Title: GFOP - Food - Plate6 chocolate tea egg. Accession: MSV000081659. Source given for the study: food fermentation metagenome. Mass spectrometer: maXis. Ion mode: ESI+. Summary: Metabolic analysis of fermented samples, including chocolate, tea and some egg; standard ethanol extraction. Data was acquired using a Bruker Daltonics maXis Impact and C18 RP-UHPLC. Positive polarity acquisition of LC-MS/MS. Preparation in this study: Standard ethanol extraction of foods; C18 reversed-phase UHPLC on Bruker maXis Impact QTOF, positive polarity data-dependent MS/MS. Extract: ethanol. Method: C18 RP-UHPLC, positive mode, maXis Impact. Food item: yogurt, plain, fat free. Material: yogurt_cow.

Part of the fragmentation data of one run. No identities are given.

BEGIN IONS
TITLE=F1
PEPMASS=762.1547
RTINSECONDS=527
89.0606 8
97.1009 3
133.0874 20
134.0918 2
144.0779 9
166.0919 15
177.1140 13
184.0746 73
185.0749 7
188.1061 5
199.0948 2
210.1145 5
221.1391 5
232.1304 3
311.2970 100
312.2986 20
313.3033 3
333.1935 2
365.1124 4
377.2143 3
415.2591 2
421.2430 4
760.4973 3
760.5922 5
END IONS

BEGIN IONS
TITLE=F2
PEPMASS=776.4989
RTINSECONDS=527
89.0615 16
133.0873 21
144.0799 13
177.1141 22
184.0739 34
185.0789 5
188.1073 8
221.1429 6
232.1330 8
311.2979 100
312.3008 28
365.1115 8
774.6094 6
END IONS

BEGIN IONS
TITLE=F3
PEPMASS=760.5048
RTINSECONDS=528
89.0601 7
125.0035 3
133.0862 18
144.0782 6
155.1027 3
166.0921 11
168.1079 3
177.1147 14
184.0382 3
184.0747 77
185.0792 6
186.0841 3
188.1073 5
210.1204 7
221.1406 6
232.1327 4
311.2487 6
311.2977 100
312.3016 20
313.3036 4
331.1787 2
343.2531 3
377.2184 3
507.2831 2
END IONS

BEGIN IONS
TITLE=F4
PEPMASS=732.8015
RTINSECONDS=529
89.0611 11
124.0814 3
133.0872 14
144.0776 9
146.0955 3
166.0911 5
177.1134 13
188.1051 8
221.1402 3
232.1303 3
254.1427 2
267.2745 2
311.2974 100
312.3013 22
333.1938 3
377.2222 4
421.2488 2
END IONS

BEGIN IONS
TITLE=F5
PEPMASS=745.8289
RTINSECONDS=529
89.0618 5
124.0799 6
133.0877 19
144.0779 18
166.0891 4
177.1123 6
184.0770 17
188.1050 4
232.1340 8
311.2985 100
312.2984 18
603.5302 4
605.5612 5
692.4312 4
704.7809 4
END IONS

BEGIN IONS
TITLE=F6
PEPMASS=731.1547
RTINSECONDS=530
89.0610 8
124.0811 2
133.0860 13
134.0921 3
144.0786 9
155.0975 4
166.0934 11
177.1143 10
188.1034 3
210.1159 4
221.1364 7
232.1292 5
243.1240 2
311.2979 100
312.2988 22
333.1916 6
377.2171 3
507.2946 3
591.5797 3
END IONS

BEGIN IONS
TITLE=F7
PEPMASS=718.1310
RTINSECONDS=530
85.1020 2
87.0434 3
89.0628 10
133.0869 19
144.0793 11
166.0917 11
177.1159 10
184.0751 7
188.1065 5
199.0941 2
210.1186 5
221.1373 5
232.1279 3
283.1718 2
311.2978 100
312.3022 23
313.3079 2
333.1882 3
365.1104 3
377.2133 5
421.2435 3
639.3533 3
657.3743 3
716.4658 5
END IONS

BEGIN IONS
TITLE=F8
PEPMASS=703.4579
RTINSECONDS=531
89.0612 8
102.0696 3
133.0878 13
144.0771 8
166.0896 6
177.1144 10
188.1059 5
221.1422 4
254.1426 2
267.2722 2
311.2974 100
312.2483 2
312.3025 20
313.3057 3
365.1027 3
377.2171 5
419.2260 2
421.2451 4
END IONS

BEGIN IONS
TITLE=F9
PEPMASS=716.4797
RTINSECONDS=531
89.0609 9
124.0809 4
133.0865 22
144.0796 10
166.0916 9
177.1136 15
184.0761 7
210.1200 6
311.2383 5
311.2979 100
312.3020 24
333.1943 8
365.1115 6
365.2614 5
377.2223 4
421.2436 4
577.5328 6
716.4695 4
END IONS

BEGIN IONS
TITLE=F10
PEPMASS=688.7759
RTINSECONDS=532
89.0623 9
102.0683 4
117.0968 3
133.0869 23
144.0784 17
166.0929 11
177.1136 12
188.1066 6
210.1166 3
221.1378 4
232.1269 3
265.1571 3
311.2983 100
312.3005 32
313.2918 2
375.1974 3
377.2167 2
421.2432 5
513.3500 3
657.3740 3
END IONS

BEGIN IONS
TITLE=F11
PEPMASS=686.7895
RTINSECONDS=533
89.0613 8
95.0881 3
133.0882 16
144.0783 6
166.0870 5
175.0979 3
177.1132 11
188.1023 4
210.1157 6
221.1433 4
311.2982 100
312.2982 29
313.2998 5
365.1135 4
375.2055 3
377.2231 5
421.2440 4
661.0784 5
END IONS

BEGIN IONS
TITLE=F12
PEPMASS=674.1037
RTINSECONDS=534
87.0467 3
89.0605 4
133.0871 21
144.0761 6
166.0928 6
177.1132 10
188.1029 6
311.2986 100
312.3002 24
313.3060 4
333.1853 4
377.2234 4
421.2443 4
507.2866 5
639.3669 3
672.4418 6
END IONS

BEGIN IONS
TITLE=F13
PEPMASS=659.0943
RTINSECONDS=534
89.0623 4
133.0876 19
144.0777 9
166.0918 7
177.1143 10
188.1045 3
210.1203 3
221.1349 4
222.1461 2
232.1335 3
254.1463 2
265.1688 3
311.2981 100
312.3010 21
313.3067 5
333.1932 3
365.1080 3
377.2173 6
419.2151 2
421.2494 4
557.3690 2
END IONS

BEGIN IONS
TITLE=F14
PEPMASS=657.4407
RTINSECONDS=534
89.0603 4
124.0822 3
133.0877 14
134.0905 4
144.0794 13
166.0904 8
177.1136 9
188.1071 5
210.1172 3
221.1394 4
232.1325 3
311.2984 100
312.3025 19
313.3062 3
365.1073 5
END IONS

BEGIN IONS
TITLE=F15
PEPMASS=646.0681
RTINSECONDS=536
89.0616 13
133.0899 8
144.0790 9
166.0904 9
177.1171 11
311.2965 74
312.3014 23
365.1061 8
421.2448 5
631.3930 6
646.0696 100
END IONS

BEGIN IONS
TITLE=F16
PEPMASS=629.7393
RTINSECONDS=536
133.0866 13
144.0798 11
166.0981 5
177.1122 7
221.1368 5
311.2977 100
312.3026 21
377.2189 7
421.2418 5
567.3123 5
569.3281 4
END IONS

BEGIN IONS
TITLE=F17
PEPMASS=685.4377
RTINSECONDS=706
683.4399 2
685.4392 100
END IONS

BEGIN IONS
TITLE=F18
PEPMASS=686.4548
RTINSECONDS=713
475.2898 4
670.7803 6
671.4300 4
671.7900 4
683.4329 5
686.4501 100
END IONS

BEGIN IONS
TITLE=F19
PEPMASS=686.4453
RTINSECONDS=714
475.2794 4
510.3270 5
670.7869 4
671.4465 4
686.4498 100
END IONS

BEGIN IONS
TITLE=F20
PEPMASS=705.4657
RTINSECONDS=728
394.2486 12
452.2852 7
475.2929 7
533.3245 7
690.1165 8
690.4696 15
690.8058 7
705.4644 100
END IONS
